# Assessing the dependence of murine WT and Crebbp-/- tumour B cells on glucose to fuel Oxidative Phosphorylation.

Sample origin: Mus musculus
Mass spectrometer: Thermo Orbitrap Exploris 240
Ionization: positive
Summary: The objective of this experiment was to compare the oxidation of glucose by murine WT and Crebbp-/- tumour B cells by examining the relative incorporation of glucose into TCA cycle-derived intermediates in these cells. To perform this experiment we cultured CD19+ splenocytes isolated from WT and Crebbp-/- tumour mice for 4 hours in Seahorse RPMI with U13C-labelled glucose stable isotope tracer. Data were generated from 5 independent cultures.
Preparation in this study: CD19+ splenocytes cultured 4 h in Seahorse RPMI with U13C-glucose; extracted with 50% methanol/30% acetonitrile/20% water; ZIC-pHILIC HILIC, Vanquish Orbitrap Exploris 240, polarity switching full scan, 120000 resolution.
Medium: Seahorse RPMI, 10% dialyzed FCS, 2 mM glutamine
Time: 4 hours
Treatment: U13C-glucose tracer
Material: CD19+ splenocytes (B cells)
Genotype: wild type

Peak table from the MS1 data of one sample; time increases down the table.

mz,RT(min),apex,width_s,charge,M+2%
98.071,0.16,6.2e5,3,-,-
124.087,0.16,2.1e5,4,-,-
103.087,0.18,7.1e5,3,-,-
101.071,0.18,1.7e5,4,-,-
194.085,0.23,8.6e5,7,-,-
186.124,0.39,4.2e5,21,-,-
95.061,0.42,9.7e5,11,-,-
194.085,0.44,9.0e5,14,-,-
103.087,0.45,7.8e5,4,-,-
98.071,0.45,5.5e5,5,-,-
124.087,0.45,2.2e5,4,-,-
125.082,0.45,1.2e5,8,-,-
122.071,0.45,1.0e5,11,-,-
126.103,0.45,9.4e4,9,-,-
97.076,0.45,6.3e4,15,-,-
212.098,0.50,3.9e5,5,-,-
171.115,0.50,5.9e4,8,-,-
339.170,0.52,6.7e4,9,-,-
103.087,0.53,9.2e5,4,-,-
101.071,0.53,2.7e5,4,-,-
172.072,0.53,5.9e4,12,-,-
142.097,0.53,4.9e4,18,-,-
147.092,0.55,9.4e5,41,-,-
212.089,0.57,2.2e5,28,-,-
212.089,0.61,2.2e5,23,-,-
103.087,0.63,7.5e5,4,-,-
98.071,0.63,6.1e5,4,-,-
124.087,0.63,2.2e5,7,-,-
186.124,0.66,4.7e5,11,-,-
215.094,0.68,1.2e5,22,-,-
194.085,0.69,8.9e5,16,-,-
182.190,0.69,4.9e5,5,-,-
95.061,0.73,9.6e5,7,-,-
536.141,0.76,4.4e4,30,-,-
212.090,0.79,2.5e5,14,-,-
182.190,0.81,6.2e5,7,1,-
194.085,0.82,9.6e5,14,-,-
186.124,0.82,4.6e5,10,-,-
182.190,0.92,7.0e5,12,-,-
186.124,0.94,3.9e5,14,-,-
